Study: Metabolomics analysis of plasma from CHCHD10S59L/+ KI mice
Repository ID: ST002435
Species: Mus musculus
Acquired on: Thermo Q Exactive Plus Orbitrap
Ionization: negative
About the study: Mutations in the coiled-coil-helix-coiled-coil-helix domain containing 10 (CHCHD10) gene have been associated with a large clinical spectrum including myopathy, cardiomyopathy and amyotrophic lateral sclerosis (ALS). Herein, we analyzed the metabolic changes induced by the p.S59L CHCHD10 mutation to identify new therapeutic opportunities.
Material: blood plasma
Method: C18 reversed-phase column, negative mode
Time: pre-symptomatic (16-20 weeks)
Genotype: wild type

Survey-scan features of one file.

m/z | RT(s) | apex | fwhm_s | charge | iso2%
204.027 | 406 | 1.9e5 | 3 | - | -
372.974 | 407 | 2.9e5 | 4 | 1 | -
206.043 | 407 | 2.8e5 | 3 | 1 | -
312.004 | 407 | 2.2e5 | 3 | - | -
342.888 | 407 | 2.0e5 | 2 | - | -
344.885 | 407 | 1.7e5 | 3 | - | -
344.980 | 407 | 1.6e5 | 4 | - | -
314.209 | 407 | 2.2e5 | 3 | 1 | -
118.926 | 408 | 2.9e5 | 14 | - | -
83.049 | 411 | 2.6e5 | 4 | - | -
195.027 | 411 | 1.8e5 | 4 | - | -
244.119 | 414 | 4.4e5 | 5 | 1 | -
90.932 | 414 | 2.2e5 | 236 | - | -
190.928 | 415 | 2.9e5 | 367 | - | -
117.018 | 415 | 2.2e5 | 7 | - | -
279.103 | 415 | 4.1e5 | 4 | 1 | -
144.923 | 416 | 8.5e5 | 31 | - | -
293.115 | 417 | 9.2e5 | 3 | 1 | -
315.097 | 417 | 1.5e5 | 3 | - | -
251.114 | 417 | 2.5e5 | 8 | 1 | -
146.960 | 417 | 3.2e5 | 151 | - | -
143.070 | 419 | 2.0e5 | 3 | - | -
118.926 | 420 | 2.6e5 | 2 | - | -
226.070 | 421 | 4.6e5 | 4 | - | -
206.046 | 421 | 1.7e5 | 4 | - | -
109.028 | 422 | 4.6e5 | 12 | 1 | -
246.992 | 423 | 2.1e5 | 8 | 1 | -
157.050 | 423 | 1.9e5 | 6 | - | -
146.960 | 424 | 3.2e5 | 8 | - | -
118.926 | 425 | 3.0e5 | 4 | - | -
134.874 | 425 | 2.6e5 | 132 | - | -
246.039 | 426 | 1.0e6 | 4 | - | -
134.060 | 427 | 6.5e5 | 4 | 1 | -
236.010 | 427 | 1.5e5 | 4 | - | -
268.081 | 428 | 2.0e5 | 9 | 1 | -
156.102 | 428 | 1.8e5 | 7 | - | -
117.018 | 429 | 2.3e5 | 43 | - | -
234.077 | 430 | 2.3e5 | 4 | 1 | -
261.008 | 432 | 5.2e5 | 6 | 1 | 7
243.172 | 432 | 2.9e5 | 3 | 1 | -
118.926 | 432 | 2.9e5 | 10 | - | -
239.997 | 434 | 1.6e5 | 5 | - | -
244.119 | 436 | 3.6e5 | 6 | 1 | -
252.088 | 437 | 2.0e5 | 4 | - | -
157.862 | 437 | 2.9e5 | 59 | - | -
180.033 | 438 | 5.6e5 | 9 | - | -
201.076 | 438 | 3.8e5 | 17 | 1 | -
314.173 | 438 | 3.5e5 | 4 | 1 | -
363.027 | 438 | 3.0e5 | 3 | 1 | -
317.021 | 438 | 2.0e5 | 3 | - | -
308.073 | 438 | 1.6e5 | 4 | - | -
111.080 | 438 | 3.1e5 | 3 | - | -
272.024 | 438 | 2.2e5 | 3 | - | -
302.056 | 439 | 2.3e5 | 3 | - | -
230.057 | 439 | 1.7e5 | 3 | - | -
118.926 | 439 | 2.6e5 | 3 | - | -
203.092 | 439 | 2.0e5 | 11 | - | -
144.923 | 439 | 8.7e5 | 2 | - | -
136.871 | 439 | 3.1e5 | 67 | - | -
118.926 | 442 | 3.0e5 | 16 | - | -
217.017 | 443 | 4.0e5 | 5 | 1 | -
131.070 | 444 | 8.5e5 | 3 | 1 | -
199.058 | 444 | 1.9e5 | 3 | - | -
275.994 | 444 | 1.6e5 | 4 | - | -
211.918 | 445 | 2.0e5 | 111 | - | -
201.889 | 447 | 1.5e5 | 16 | - | -
232.000 | 448 | 2.4e5 | 6 | - | -
332.126 | 448 | 2.3e5 | 3 | 1 | -
317.092 | 448 | 2.3e5 | 7 | - | -
252.979 | 449 | 2.2e5 | 6 | - | -
170.082 | 449 | 5.2e5 | 4 | 1 | -
246.992 | 449 | 3.5e5 | 7 | - | -
738.344 | 449 | 1.6e5 | 3 | 2 | -
203.056 | 452 | 1.8e5 | 21 | - | -
181.048 | 453 | 5.6e5 | 19 | 1 | -
202.018 | 453 | 3.4e5 | 5 | - | -
243.135 | 453 | 6.7e5 | 3 | 1 | -
107.049 | 453 | 1.9e5 | 4 | - | -
151.039 | 453 | 1.8e5 | 5 | - | -
202.108 | 453 | 1.6e5 | 4 | - | -
217.017 | 454 | 2.8e5 | 5 | 1 | -
134.874 | 455 | 2.3e5 | 36 | - | -
114.933 | 456 | 5.6e5 | 38 | - | -
285.135 | 456 | 1.8e5 | 7 | - | -
165.019 | 457 | 3.9e5 | 36 | - | -
331.141 | 457 | 2.6e5 | 7 | - | -
318.961 | 458 | 1.7e5 | 4 | - | -
320.958 | 458 | 1.6e5 | 3 | - | -
146.960 | 458 | 4.1e5 | 29 | - | -
328.990 | 458 | 2.6e5 | 4 | 1 | 66
200.986 | 458 | 2.4e5 | 7 | 1 | -
118.926 | 459 | 3.1e5 | 9 | - | -
121.028 | 459 | 3.1e5 | 55 | 1 | -
162.982 | 459 | 1.9e5 | 17 | - | -
118.991 | 459 | 1.7e5 | 17 | - | -
231.992 | 461 | 2.5e5 | 8 | - | -
295.140 | 461 | 3.0e5 | 5 | 1 | -
216.124 | 462 | 2.8e5 | 3 | 1 | -
155.071 | 464 | 1.7e5 | 4 | - | -
226.108 | 464 | 2.4e5 | 4 | 1 | -
188.092 | 465 | 4.9e5 | 4 | 1 | -
299.198 | 465 | 2.0e5 | 3 | 1 | -
186.113 | 465 | 4.2e5 | 18 | - | -
395.060 | 465 | 1.9e5 | 4 | 1 | -
260.054 | 466 | 4.4e5 | 4 | 1 | -
244.119 | 467 | 1.8e5 | 9 | - | -
230.997 | 468 | 3.0e5 | 8 | - | -
171.066 | 469 | 2.7e5 | 7 | 1 | -
233.103 | 469 | 2.6e5 | 9 | - | -
118.926 | 470 | 3.2e5 | 8 | - | -
212.093 | 470 | 4.0e5 | 5 | - | -
261.008 | 471 | 2.5e5 | 5 | - | -
93.033 | 472 | 1.9e5 | 3 | - | -
412.175 | 472 | 6.9e5 | 3 | 1 | -
144.923 | 473 | 1.0e6 | 40 | - | -
118.926 | 474 | 3.2e5 | 1 | - | -
226.070 | 474 | 3.7e5 | 4 | 1 | -
93.033 | 474 | 3.0e5 | 3 | - | -
174.995 | 474 | 1.7e5 | 8 | - | -
250.072 | 474 | 2.1e5 | 5 | 1 | -
240.979 | 475 | 3.5e5 | 9 | - | -
173.990 | 475 | 2.0e5 | 9 | - | -
101.023 | 475 | 4.2e5 | 184 | - | -
164.927 | 475 | 4.2e5 | 154 | - | -
93.033 | 475 | 3.7e5 | 1 | 1 | -
117.918 | 475 | 3.3e5 | 105 | - | -
118.926 | 475 | 3.1e5 | 2 | - | -
178.977 | 475 | 2.1e5 | 237 | - | -
290.035 | 476 | 3.3e5 | 4 | - | -
294.096 | 476 | 2.6e5 | 4 | - | -
679.248 | 477 | 7.3e5 | 4 | 2 | -
319.113 | 477 | 4.9e5 | 3 | 1 | 4
135.044 | 477 | 3.9e5 | 3 | 1 | -
442.186 | 478 | 3.4e5 | 5 | 1 | -
690.239 | 478 | 1.5e5 | 3 | - | -
474.212 | 478 | 4.1e5 | 5 | 1 | -
203.092 | 478 | 3.9e5 | 9 | 1 | -
170.082 | 480 | 1.7e5 | 4 | - | -
185.081 | 482 | 4.6e5 | 8 | - | -
228.124 | 482 | 2.4e5 | 3 | - | -
213.077 | 482 | 2.3e5 | 19 | 1 | -
190.050 | 482 | 2.5e5 | 3 | 1 | -
172.097 | 482 | 1.6e5 | 5 | - | -
233.103 | 483 | 4.2e5 | 5 | 1 | -
250.112 | 483 | 1.7e5 | 4 | - | -
287.162 | 483 | 8.0e5 | 3 | 1 | -
223.181 | 483 | 7.0e5 | 61 | - | -
246.135 | 483 | 1.6e5 | 4 | - | -
144.923 | 484 | 1.0e6 | 6 | - | -
307.163 | 484 | 1.8e5 | 7 | - | -
258.135 | 485 | 1.6e5 | 4 | - | -
266.128 | 485 | 3.2e5 | 6 | - | -
118.926 | 485 | 3.1e5 | 3 | - | -
187.051 | 485 | 1.9e5 | 3 | - | -
216.124 | 486 | 1.6e5 | 5 | - | -
170.118 | 486 | 2.2e5 | 5 | - | -
117.918 | 486 | 3.5e5 | 11 | - | -
79.956 | 486 | 1.8e5 | 3 | - | -
358.160 | 486 | 1.7e5 | 5 | - | -
165.055 | 486 | 1.6e5 | 4 | - | -
444.201 | 486 | 6.5e5 | 4 | 1 | -
226.108 | 486 | 1.9e5 | 4 | - | -
226.070 | 487 | 6.9e5 | 4 | 1 | -
149.024 | 487 | 4.6e5 | 7 | - | -
231.078 | 487 | 4.1e5 | 4 | 1 | -
79.956 | 488 | 2.2e5 | 2 | - | -
214.006 | 488 | 2.0e5 | 8 | - | -
79.956 | 489 | 2.3e5 | 2 | - | -
347.978 | 489 | 1.6e5 | 9 | - | -
194.045 | 489 | 2.1e5 | 3 | - | -
341.961 | 489 | 1.8e5 | 8 | - | -
210.994 | 489 | 1.7e5 | 9 | - | -
110.975 | 490 | 8.4e5 | 9 | - | -
249.088 | 490 | 2.8e5 | 4 | 1 | -
118.926 | 490 | 3.1e5 | 6 | - | -
79.956 | 491 | 2.3e5 | 3 | - | -
361.118 | 491 | 2.2e5 | 4 | - | -
215.092 | 492 | 2.4e5 | 11 | - | -
287.125 | 492 | 1.7e5 | 4 | - | -
339.167 | 493 | 3.1e5 | 3 | 1 | -
255.088 | 494 | 5.6e5 | 4 | 1 | -
387.167 | 494 | 1.7e5 | 3 | - | -
118.926 | 494 | 2.8e5 | 1 | - | -
184.097 | 495 | 1.8e5 | 4 | - | -
228.124 | 495 | 2.9e5 | 4 | 1 | -
261.008 | 496 | 3.3e5 | 5 | 1 | -
163.039 | 496 | 2.2e5 | 4 | - | -
146.960 | 496 | 4.2e5 | 37 | - | -
118.926 | 497 | 3.2e5 | 7 | - | -
214.108 | 497 | 8.9e5 | 4 | 1 | -
361.106 | 497 | 3.4e5 | 4 | 1 | -
307.097 | 497 | 2.0e5 | 12 | - | -
241.119 | 497 | 1.5e5 | 7 | - | -
174.055 | 498 | 2.5e5 | 4 | - | -
146.960 | 498 | 4.2e5 | 20 | - | -
257.151 | 499 | 3.6e5 | 3 | 1 | -
258.135 | 499 | 1.9e5 | 3 | - | -
132.922 | 500 | 3.3e5 | 91 | - | -
185.081 | 502 | 2.7e5 | 14 | - | -
247.028 | 502 | 2.8e5 | 4 | 1 | -
